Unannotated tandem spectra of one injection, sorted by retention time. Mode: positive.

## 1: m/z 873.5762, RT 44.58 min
613.680:999 855.458:791 688.759:586 612.760:519 856.639:382 813.820:285 843.562:280 674.625:226 836.526:225 785.643:216

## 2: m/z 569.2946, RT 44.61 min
457.169:999 401.106:245 513.231:108

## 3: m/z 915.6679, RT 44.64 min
286.904:999 469.390:131 897.706:75 673.522:43 651.710:29 287.948:24 754.590:21

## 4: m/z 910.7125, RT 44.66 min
283.019:999 284.022:162 628.536:134 184.073:83 650.520:74 265.008:34 344.197:30 343.193:26 766.486:26 627.537:25

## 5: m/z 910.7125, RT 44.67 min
650.651:999 282.933:394 628.597:243 649.557:109 651.513:52 668.519:50 283.948:49 892.731:45 627.578:28 612.629:26

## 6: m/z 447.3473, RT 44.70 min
289.077:999 141.110:497 307.185:163 148.972:94 85.115:87 99.129:69

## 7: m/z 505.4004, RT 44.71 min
487.534:999 488.306:271 497.358:209 297.295:181 249.082:171 295.677:155 444.952:140 429.256:137 459.551:136 447.426:112

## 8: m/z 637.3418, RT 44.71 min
431.155:999 637.345:557 375.089:416 581.255:146 367.195:117 353.152:49 385.170:48 417.161:40 311.195:38 337.214:35

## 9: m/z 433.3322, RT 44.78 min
98.984:999 210.950:340 208.953:245 320.919:54 322.916:51 212.947:33 149.023:26

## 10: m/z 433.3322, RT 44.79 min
320.913:999 322.895:619 318.976:143 208.821:119 289.145:82 210.870:75 415.362:59 140.933:51 321.972:43 275.196:30

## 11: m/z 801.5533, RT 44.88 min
742.526:999 184.026:954 783.599:534 784.610:521 219.233:498 660.708:324 489.272:321 741.644:316 618.767:280 673.656:274

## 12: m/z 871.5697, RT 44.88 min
283.018:999 184.073:428 611.548:223 589.515:141 313.275:69 251.023:68 706.582:62 362.058:58 401.108:57 90.093:57

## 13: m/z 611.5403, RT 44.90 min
269.208:999 307.310:713 555.441:624 287.263:572 289.314:488 355.069:352 356.073:283 259.244:271 203.226:245 568.275:222

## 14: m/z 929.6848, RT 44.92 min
483.313:999 469.411:888 911.859:141 912.860:132 871.572:130 898.305:79 870.719:64 844.494:62 597.359:55 920.268:49

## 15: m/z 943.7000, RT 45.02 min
483.344:999 925.829:188 683.555:160 926.640:68 883.578:57 605.296:55 907.680:52 911.313:50 858.635:48 286.934:44

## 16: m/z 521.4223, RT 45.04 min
504.422:999 503.413:779 506.281:352 461.281:333 184.137:200 397.420:161 181.191:148 405.226:146 465.436:144 325.376:140

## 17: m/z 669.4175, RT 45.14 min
613.300:999 571.645:107 651.266:101 611.239:100 422.301:80 615.559:79 412.256:59 385.364:51 557.240:47 161.186:47

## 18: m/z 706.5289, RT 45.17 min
184.073:999 185.077:236 186.077:109 125.000:55

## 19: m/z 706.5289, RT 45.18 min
184.069:999 185.056:284 688.522:149 186.040:128 660.490:65 483.512:62 687.714:62 482.519:61 519.480:60 451.290:58

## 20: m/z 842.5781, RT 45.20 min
783.612:999 824.645:822 659.605:705 755.608:355 657.607:343 184.136:307 701.607:244 796.369:210 522.662:192 782.746:184

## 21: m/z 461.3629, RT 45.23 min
289.095:999 303.075:780 141.079:580 155.079:363 307.246:330 321.218:247 99.068:187 149.001:64 83.055:48 287.848:24

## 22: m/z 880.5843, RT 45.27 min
287.012:999 821.690:381 556.714:308 793.481:287 862.711:164 184.067:163 863.636:134 719.635:99 718.698:75 695.704:71

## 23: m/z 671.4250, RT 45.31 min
653.743:999 612.628:617 184.181:532 654.794:431 663.107:398 628.557:291 615.400:285 302.178:237 551.225:218 556.990:200

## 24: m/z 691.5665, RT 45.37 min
184.073:999 185.077:271 186.077:117 125.000:52

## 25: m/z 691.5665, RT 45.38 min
184.032:999 673.196:590 344.075:147 567.516:146 599.109:144 408.396:127 674.426:120 619.666:114 636.169:109 255.270:104

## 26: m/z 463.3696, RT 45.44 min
305.152:999 351.122:982 445.363:905 291.080:836 290.081:730 141.060:576 304.131:549 156.088:486 142.063:413 295.075:392

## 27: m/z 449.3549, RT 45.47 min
291.192:999 290.147:994 393.190:534 431.428:523 289.160:362 309.238:197 149.080:178 149.985:154 308.200:119 143.165:113

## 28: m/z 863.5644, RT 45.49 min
776.465:999 845.789:660 803.732:552 765.722:411 739.667:410 751.401:372 789.271:297 499.273:286 603.728:284 551.440:283

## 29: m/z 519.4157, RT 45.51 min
501.502:999 461.394:453 504.814:451 355.871:400 511.182:345 503.308:299 198.990:210 428.101:206 502.417:155 429.089:146

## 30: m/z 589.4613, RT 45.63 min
531.554:999 571.625:417 313.311:277 570.667:174 327.314:127 572.538:121 543.442:81 339.233:76 485.392:76 325.305:74

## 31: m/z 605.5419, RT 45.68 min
265.275:999 266.327:722 267.243:287 247.213:167 531.594:146 322.319:144 248.163:122 550.425:119 135.046:103 493.296:89

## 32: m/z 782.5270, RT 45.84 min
183.976:999 723.537:860 583.588:518 764.644:190 509.509:135 599.655:127 564.444:115 641.601:96 681.625:93 663.637:81

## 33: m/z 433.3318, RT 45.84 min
98.984:999 210.950:335 208.953:248 320.918:67 322.916:38 212.946:32 149.023:30

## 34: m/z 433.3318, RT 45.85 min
320.900:999 322.923:743 275.247:149 289.203:100 321.977:79 208.996:78 318.975:70 210.896:48 293.231:46 323.991:45

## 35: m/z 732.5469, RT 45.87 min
184.011:999 185.016:242 545.469:73 596.495:69 550.702:66 686.613:59 671.560:58 653.864:54 477.431:52 713.241:51

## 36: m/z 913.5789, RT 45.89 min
653.535:999 895.711:128 652.354:99 769.588:69 730.939:59 672.647:43 803.433:42 849.855:42 786.462:41 651.436:41

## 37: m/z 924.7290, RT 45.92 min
664.494:999 665.487:429 302.895:112 906.612:84 383.172:79 907.490:52 850.660:52 763.615:50 586.295:43 683.590:38

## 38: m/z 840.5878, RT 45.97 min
781.681:999 802.288:760 671.525:554 498.197:380 628.489:375 648.269:369 808.648:317 538.217:306 482.530:303 580.605:288

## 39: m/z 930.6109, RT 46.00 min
286.975:999 469.424:759 912.793:511 484.397:485 483.497:476 871.662:435 845.711:358 894.513:319 470.458:307 574.420:261

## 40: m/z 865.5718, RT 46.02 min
847.630:999 848.661:969 751.488:822 624.796:815 716.734:713 729.683:713 596.205:691 433.342:644 821.381:594 509.448:571

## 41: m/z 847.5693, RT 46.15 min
648.540:999 587.566:784 829.652:769 788.516:514 283.130:513 504.267:437 815.489:416 787.531:398 662.646:362 746.510:305

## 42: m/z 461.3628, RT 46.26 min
289.090:999 303.112:930 155.110:563 141.086:539 307.268:225 321.219:201 99.112:201 148.973:66

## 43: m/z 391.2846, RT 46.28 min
349.121:999 373.451:697 195.209:630 149.188:594 279.092:585 261.181:583 331.326:533 165.092:363 319.347:358 232.040:323

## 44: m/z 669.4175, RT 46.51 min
613.315:999 614.239:291 311.139:252 425.900:190 651.691:135

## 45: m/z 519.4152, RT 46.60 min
459.378:999 357.320:724 506.484:514 401.165:480 461.703:480 445.124:345 488.409:251 310.278:248 358.357:216 500.932:196

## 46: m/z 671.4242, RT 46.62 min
612.546:999 653.633:925 654.500:695 613.472:548 611.579:203 375.326:196 417.351:182 615.386:181 559.379:170 384.161:149

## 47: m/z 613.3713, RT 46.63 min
501.245:999 500.242:470 557.308:190 445.183:124 444.180:101 499.240:56 556.306:40

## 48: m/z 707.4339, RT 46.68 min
184.073:999 185.077:276 97.076:232 186.077:149

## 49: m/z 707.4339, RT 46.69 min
690.442:999 184.032:696 691.456:329 634.335:220 517.395:215 689.400:195 464.327:153 648.537:138 609.431:118 649.382:116

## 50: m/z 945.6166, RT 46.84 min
927.751:999 627.709:609 926.741:518 641.421:381 319.041:349 592.584:297 640.316:209 928.770:178 908.776:167 488.359:152

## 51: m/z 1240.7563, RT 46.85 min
949.696:999 627.592:442 1223.026:278 468.092:207 613.523:205 1209.301:197 1183.046:184 848.646:166 1142.792:156 1223.874:156

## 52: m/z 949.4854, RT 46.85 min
689.455:999 349.159:488 367.168:101 321.163:27 423.197:23 395.315:22

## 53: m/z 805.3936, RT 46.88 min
786.544:999 763.600:666 689.872:650 770.857:483 607.433:299 391.208:284 459.339:279 258.168:271 184.224:223 749.904:194

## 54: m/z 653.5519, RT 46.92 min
367.297:999 653.560:623 341.293:168 369.264:166 387.204:135 597.442:60 213.216:53 185.075:51 269.185:50 201.177:49

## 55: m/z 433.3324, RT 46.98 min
98.984:999 210.950:270 208.953:203 320.919:34 212.947:30 322.915:29 149.023:22

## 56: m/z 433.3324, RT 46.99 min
320.947:999 322.985:567 318.987:168 415.397:144 127.110:93 286.106:90 345.005:75 274.807:57 391.164:57 241.169:55

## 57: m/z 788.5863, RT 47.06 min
184.093:999 770.568:601 647.627:276 690.428:163 616.761:162 665.577:158 522.532:145 457.123:112 448.444:110 728.433:107

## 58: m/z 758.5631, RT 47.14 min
184.006:999 699.562:187 185.011:183 186.025:72 617.637:72 740.570:58 503.156:38 281.069:35 429.117:33

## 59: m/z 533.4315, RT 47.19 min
515.329:999 516.411:457 302.697:428 379.385:392 524.831:362 473.327:258 332.207:255 488.458:228 474.408:223 470.454:207

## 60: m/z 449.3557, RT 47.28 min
291.187:999 290.215:944 141.122:603 142.170:562 431.379:441 289.295:319 99.102:210 308.216:156 379.256:154 432.316:134

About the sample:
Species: Homo sapiens
Acquired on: LTQ Orbitrap Velos
Study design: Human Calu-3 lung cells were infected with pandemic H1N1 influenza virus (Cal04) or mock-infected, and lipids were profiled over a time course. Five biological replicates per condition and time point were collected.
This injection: material: cultured lung cells, lipid extract; time: 7 h; method: lipidomics LC-MS/MS, positive mode, C18 column, LTQ Orbitrap Velos; strain: Calu-3; treatment: mock infection; extract: MPLEx chloroform/methanol, organic phase (lipids)
Project: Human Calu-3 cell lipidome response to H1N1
